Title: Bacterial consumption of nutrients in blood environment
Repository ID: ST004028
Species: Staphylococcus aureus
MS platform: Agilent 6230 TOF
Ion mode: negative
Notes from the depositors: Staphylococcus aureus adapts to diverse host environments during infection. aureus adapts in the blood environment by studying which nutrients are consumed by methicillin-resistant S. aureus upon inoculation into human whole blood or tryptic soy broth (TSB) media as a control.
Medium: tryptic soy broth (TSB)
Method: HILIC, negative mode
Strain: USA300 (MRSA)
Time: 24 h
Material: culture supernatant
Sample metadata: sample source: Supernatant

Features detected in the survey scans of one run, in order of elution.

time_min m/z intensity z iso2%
9.74 600.297 1.0e4 1 -
9.74 325.087 7.7e3 - -
9.74 912.425 6.0e3 1 -
9.77 333.029 1.8e4 1 -
9.77 343.161 9.1e3 - -
9.77 461.202 7.3e3 - -
9.77 289.114 6.2e3 - -
9.79 349.101 3.5e4 - -
9.79 305.078 3.4e4 - -
9.79 253.093 1.9e4 - -
9.79 1135.552 1.3e4 1 54
9.79 292.069 1.2e4 - -
9.79 207.087 1.0e4 - -
9.79 447.001 5.3e3 - -
9.81 881.472 1.4e4 1 18
9.82 323.133 1.1e4 - -
9.82 495.272 9.2e3 - -
9.82 1145.581 7.9e3 1 -
9.82 335.062 7.7e3 - -
9.82 1099.574 6.8e3 1 -
9.82 63.981 5.3e3 - -
9.82 365.139 5.2e3 - -
9.89 755.357 1.3e4 1 -
9.89 350.101 9.1e3 - -
9.89 777.338 5.9e3 - -
9.91 251.092 6.2e3 - -
9.92 555.259 7.3e3 - -
9.92 474.206 7.0e3 - -
9.92 668.304 6.6e3 1 -
9.92 239.981 5.6e3 - -
9.94 548.195 3.1e4 1 -
9.94 297.100 2.3e4 - -
9.94 338.086 8.0e3 - -
9.94 614.224 6.6e3 1 -
9.94 417.174 5.4e3 - -
9.96 570.178 1.2e4 - -
9.97 307.113 1.0e4 - -
9.97 385.134 7.7e3 - -
9.97 430.192 5.4e3 - -
9.97 726.237 5.3e3 2 -
9.99 329.145 1.5e4 - -
9.99 283.103 7.2e3 - -
9.99 372.109 6.6e3 - -
9.99 251.095 6.2e3 - -
10.01 452.250 1.6e4 1 -
10.01 142.928 1.0e4 - -
10.01 482.190 9.1e3 - -
10.02 273.075 4.0e4 1 32
10.02 300.092 1.2e4 - -
10.02 365.128 1.2e4 - -
10.02 335.068 7.1e3 - -
10.02 258.072 6.4e3 - -
10.02 476.199 6.1e3 - -
10.02 137.006 5.8e3 - -
10.04 363.143 1.2e4 - -
10.04 133.923 7.8e3 - -
10.06 389.117 3.6e4 - -
10.06 438.234 6.5e3 - -
10.07 311.100 3.4e4 1 37
10.07 142.978 2.0e4 - -
10.07 137.967 8.5e3 - -
10.07 474.209 7.3e3 - -
10.07 65.999 6.8e3 - -
10.09 381.184 5.7e3 - -
10.11 390.132 7.0e3 - -
10.11 193.074 6.2e3 - -
10.12 307.066 4.1e4 - -
10.12 112.937 1.2e4 - -
10.12 375.066 6.0e3 - -
10.12 513.227 5.5e3 - -
10.14 112.039 3.9e4 - -
10.14 229.046 1.8e4 - -
10.14 574.319 5.4e3 - -
10.16 836.429 4.2e4 1 17
10.16 904.416 1.0e4 1 20
10.16 431.173 7.1e3 - -
10.16 136.975 6.3e3 - -
10.16 138.860 6.2e3 - -
10.16 256.067 6.0e3 - -
10.17 935.518 1.5e4 1 21
10.17 447.210 1.5e4 - -
10.17 894.388 1.0e4 1 56
10.17 764.284 6.4e3 1 -
10.17 726.264 5.9e3 - -
10.17 888.389 5.6e3 1 -
10.17 367.099 5.3e3 - -
10.19 393.153 1.9e4 1 41
10.19 686.267 1.4e4 1 49
10.19 158.990 1.4e4 - -
10.19 696.295 1.3e4 1 -
10.19 357.172 9.9e3 - -
10.19 525.231 6.6e3 - -
10.19 866.407 6.3e3 1 -
10.19 413.126 6.1e3 - -
10.21 409.182 8.3e3 - -
10.21 335.107 7.9e3 - -
10.21 291.070 7.0e3 - -
10.21 231.046 6.1e3 - -
10.21 525.237 5.3e3 - -
10.22 288.075 1.8e4 1 35
10.22 479.194 7.2e3 - -
10.22 270.090 6.1e3 - -
10.24 477.171 4.0e4 1 -
10.24 598.283 3.2e4 1 11
10.24 601.277 1.1e4 1 -
10.24 252.097 1.1e4 - -
10.24 1037.994 6.9e3 - -
10.24 589.312 6.6e3 1 -
10.24 396.139 5.2e3 - -
10.26 366.092 2.5e4 - -
10.26 360.107 8.5e3 - -
10.26 135.894 6.8e3 - -
10.27 223.082 4.3e4 1 -
10.27 145.923 2.2e4 - -
10.27 571.496 8.1e3 - -
10.27 495.300 7.2e3 1 -
10.27 656.244 6.0e3 - -
10.29 694.280 6.1e3 - -
10.31 1165.809 7.3e3 1 63
10.32 115.920 1.4e4 - -
10.32 146.923 9.0e3 - -
10.32 684.257 7.5e3 1 -
10.32 566.257 7.3e3 - -
10.34 379.138 1.4e4 - -
10.34 1065.925 1.2e4 1 -
10.34 573.317 1.2e4 - -
10.36 1021.647 7.0e3 - -
10.36 381.137 5.9e3 - -
10.37 327.070 1.5e4 - -
10.37 463.183 1.4e4 1 24
10.37 90.153 7.3e3 - -
10.39 155.011 2.1e4 - -
10.39 349.126 1.2e4 - -
10.39 355.006 5.7e3 - -
10.41 286.949 2.9e4 1 -
10.41 208.932 2.5e4 - -
10.41 92.927 1.9e4 - -
10.41 146.965 1.8e4 - -
10.41 94.924 1.4e4 - -
10.41 296.980 8.9e3 - -
10.42 136.862 3.9e4 - -
10.42 218.962 1.1e4 - -
10.42 357.042 8.0e3 - -
10.42 353.008 6.6e3 - -
10.42 268.035 6.5e3 - -
10.42 257.938 6.1e3 - -
10.44 248.039 8.5e3 - -
10.44 157.009 8.2e3 - -
10.44 186.001 8.1e3 - -
10.44 353.063 5.4e3 - -
10.46 136.886 2.6e4 - -
10.46 129.975 1.3e4 - -
10.46 182.030 9.0e3 - -
10.47 595.142 1.1e4 1 -
10.47 306.918 6.9e3 - -
10.49 357.131 5.9e3 - -
10.49 498.174 5.8e3 - -
10.49 163.896 5.3e3 - -
10.51 252.061 2.6e4 - -
10.51 279.080 1.2e4 - -
10.51 254.059 1.1e4 1 -
10.51 378.162 8.5e3 - -
10.51 403.181 7.9e3 - -
10.51 485.199 7.4e3 - -
10.51 386.194 6.9e3 - -
10.51 201.064 6.7e3 - -
10.51 262.089 5.5e3 - -
10.52 454.183 2.8e4 1 14
10.52 174.044 1.3e4 - -
10.52 204.970 1.0e4 - -
10.52 176.042 9.3e3 - -
10.52 154.973 9.2e3 - -
10.52 481.180 5.4e3 - -
10.54 376.166 2.1e4 - -
10.54 184.073 1.7e4 1 38
10.56 194.102 2.3e4 1 -
10.57 250.965 5.5e3 - -
10.61 393.152 3.7e4 1 6
10.61 389.156 2.4e4 1 34
10.61 631.250 1.7e4 1 -
10.61 507.146 9.6e3 1 -
10.61 461.140 8.5e3 - -
10.61 418.181 7.0e3 - -
10.61 329.151 6.8e3 - -
10.61 451.121 6.6e3 - -
10.61 467.174 6.1e3 - -
10.61 319.126 5.6e3 - -
10.62 353.181 1.2e4 1 -
10.62 609.158 6.7e3 1 -
10.64 741.324 1.1e4 1 -
10.64 734.265 1.0e4 1 39
10.64 698.287 7.9e3 1 -
10.64 476.142 5.8e3 - -
10.66 362.146 3.5e4 1 -
10.66 571.130 1.9e4 1 -
10.66 398.124 1.6e4 1 45
10.66 665.302 1.3e4 1 45
10.66 476.150 5.5e3 - -
10.67 250.093 3.9e4 1 -
10.67 1021.678 7.1e3 - -
10.67 600.245 5.3e3 - -
10.69 718.269 5.5e3 - -
10.71 112.937 8.9e3 - -
10.71 209.972 7.7e3 - -
10.72 309.156 1.1e4 - -
10.74 406.149 1.4e4 - -
10.74 441.210 7.7e3 - -
10.76 407.166 1.1e4 - -
10.76 618.672 7.7e3 - -
10.76 408.157 5.7e3 - -
10.77 732.299 1.2e4 1 -
10.77 590.196 9.4e3 - -
10.77 600.229 7.1e3 - -
10.77 1037.998 5.4e3 - -
10.79 568.214 3.6e4 1 41
10.79 566.258 1.7e4 1 -
10.79 770.340 1.4e4 1 -
10.79 350.102 6.9e3 - -
10.81 967.397 3.4e4 1 13
10.81 945.416 2.0e4 1 18
10.81 705.331 1.2e4 1 -
10.81 486.187 5.2e3 - -
10.82 310.115 2.4e4 1 -
10.82 535.207 8.2e3 - -
10.82 332.098 5.6e3 - -
10.82 368.075 5.5e3 - -
10.82 329.148 5.5e3 - -
10.84 264.109 2.1e4 1 -
10.84 297.103 2.0e4 1 -
10.84 513.222 1.5e4 1 -
10.84 768.895 9.6e3 2 -
10.84 333.084 8.8e3 - -
10.84 365.095 7.1e3 - -
10.84 355.063 6.9e3 - -
10.84 111.892 5.6e3 - -
10.84 557.186 5.5e3 - -
10.84 395.074 5.3e3 - -
10.87 420.164 1.9e4 1 72
10.87 1021.671 7.2e3 - -
10.89 277.107 2.3e4 - -
10.89 479.228 1.3e4 - -
10.89 279.103 8.2e3 - -
10.89 304.125 7.2e3 - -
10.91 720.301 1.8e4 1 -
10.91 355.122 1.6e4 - -
10.94 638.268 4.2e4 1 41
10.94 818.406 4.2e4 1 16
10.94 648.296 3.4e4 1 11
10.94 840.389 1.5e4 1 21
10.94 678.276 1.4e4 1 -
10.94 716.283 1.3e4 1 -
10.94 706.256 1.2e4 1 66
10.94 1183.608 1.2e4 1 -
10.94 774.243 1.0e4 1 46
10.94 670.277 9.9e3 1 -
10.94 784.271 8.5e3 1 -
10.94 696.229 7.4e3 - -
10.94 462.176 6.0e3 1 45
10.94 764.214 6.0e3 - -
10.94 351.082 6.0e3 - -
10.94 842.230 5.7e3 - -
10.94 1161.625 5.5e3 1 -
10.94 694.297 5.2e3 1 -
10.96 697.240 8.5e3 2 -
10.97 686.257 9.8e3 2 -
10.99 291.121 1.7e4 - -
10.99 369.137 1.4e4 - -
10.99 571.131 8.9e3 1 -
10.99 493.241 7.0e3 - -
10.99 293.120 6.7e3 - -
11.01 500.184 9.5e3 1 -
11.01 164.835 5.9e3 - -
11.01 499.171 5.7e3 - -
11.02 756.270 5.4e3 - -
11.02 126.954 5.2e3 - -
11.04 172.941 2.3e4 - -
11.04 959.989 5.3e3 - -
11.06 322.068 4.0e4 - -
11.06 651.346 2.1e4 1 -
11.06 104.953 2.1e4 - -
11.06 130.956 1.9e4 - -
11.06 232.935 7.5e3 - -
11.07 136.887 1.4e4 - -
11.07 98.957 9.7e3 - -
11.07 441.053 9.2e3 1 -
11.07 363.037 8.9e3 - -
11.09 497.171 2.9e4 1 -
11.09 335.061 1.6e4 - -
11.09 431.024 7.9e3 - -
11.09 499.010 5.7e3 - -
11.11 140.985 4.0e4 - -
11.11 238.093 4.0e4 - -
11.11 119.946 1.8e4 - -
11.11 270.954 1.0e4 - -
11.11 121.943 7.6e3 - -
11.11 411.056 7.2e3 - -
11.11 323.072 6.7e3 - -
11.12 164.946 2.7e4 - -
11.12 375.065 8.0e3 - -
11.12 316.947 7.7e3 - -
11.12 983.994 7.0e3 - -
11.14 550.262 2.6e4 1 -
11.14 629.260 1.7e4 - -
11.14 132.948 1.4e4 - -
11.14 357.041 1.1e4 - -
11.14 479.224 7.8e3 - -
11.14 651.242 7.6e3 - -
11.14 522.162 6.8e3 - -
11.14 681.355 6.1e3 - -
11.14 315.127 5.6e3 - -
11.16 162.838 1.5e4 - -
11.16 351.101 1.1e4 - -
11.16 160.914 5.7e3 - -
11.17 160.841 1.6e4 - -
11.17 667.340 1.3e4 - -
11.17 547.118 1.0e4 - -
11.17 1037.989 6.2e3 - -
11.19 238.930 9.1e3 - -
11.19 509.040 5.8e3 - -
11.19 255.821 5.3e3 - -
11.21 342.163 4.5e4 - -
11.21 264.147 4.1e4 - -
11.21 958.972 2.1e4 - -
11.21 266.144 1.4e4 - -
11.22 63.982 7.0e3 - -
11.24 744.339 7.2e3 - -
11.26 319.066 5.6e3 - -
11.27 293.101 3.2e4 - -
11.27 245.124 1.1e4 - -
11.29 463.197 9.0e3 - -
11.31 290.110 2.6e4 - -
11.31 228.116 1.2e4 - -
11.31 285.074 6.7e3 - -
11.31 296.098 5.7e3 - -
11.32 316.114 2.3e4 - -
11.32 352.091 1.8e4 - -
11.32 371.123 1.6e4 - -
11.32 260.123 1.0e4 - -
11.32 353.105 8.5e3 - -
11.32 430.108 6.6e3 - -
11.32 361.172 5.6e3 - -
11.34 495.227 2.1e4 - -
11.34 257.124 2.0e4 - -
11.34 335.155 1.6e4 - -
11.34 501.245 1.3e4 - -
11.36 375.151 3.1e4 - -
11.36 382.177 2.8e4 - -
11.36 695.299 1.5e4 - -
11.36 212.020 8.5e3 - -
11.36 439.191 5.8e3 - -
11.37 629.308 4.4e4 1 -
11.37 222.048 2.2e4 - -
11.37 317.141 9.3e3 - -
11.37 252.029 6.8e3 - -
11.37 582.295 6.1e3 - -
11.37 737.385 5.9e3 - -
11.39 396.188 2.9e4 - -
11.39 338.096 2.0e4 - -
11.39 803.419 9.7e3 1 -
11.39 399.101 9.3e3 - -
11.39 253.986 8.6e3 - -
11.39 590.332 8.3e3 - -
11.39 736.388 6.2e3 - -
11.39 462.214 5.7e3 - -
11.39 586.318 5.7e3 - -
11.39 788.463 5.6e3 - -
11.39 210.086 5.3e3 - -
11.41 328.172 4.6e4 - -
11.41 422.215 2.0e4 - -
11.41 350.155 1.7e4 - -
11.41 591.282 1.7e4 - -
11.41 705.375 1.2e4 1 -
11.41 290.036 8.3e3 - -
11.41 771.406 6.7e3 - -
11.42 920.466 2.0e4 1 -
11.42 380.228 1.9e4 - -
11.42 224.103 1.8e4 - -
11.42 209.080 1.6e4 - -
11.42 301.130 1.0e4 - -
11.42 693.368 8.9e3 - -
11.42 401.092 5.4e3 - -
11.42 544.289 5.2e3 - -
11.44 553.370 3.1e4 - -
11.44 748.441 2.0e4 - -
11.44 768.340 1.5e4 - -
11.44 720.356 1.5e4 1 -
11.44 413.249 1.4e4 - -
11.44 371.265 1.3e4 - -
11.44 798.381 1.1e4 - -
11.44 637.332 1.1e4 - -
11.44 697.340 1.0e4 - -
11.44 414.145 9.8e3 - -
11.44 667.362 9.0e3 - -
11.44 585.309 7.8e3 - -
11.44 771.421 7.3e3 1 -
11.46 531.278 4.3e4 1 -
11.46 640.401 3.9e4 - -
11.46 303.122 3.9e4 - -
11.46 382.168 3.0e4 - -
11.46 260.124 2.8e4 - -
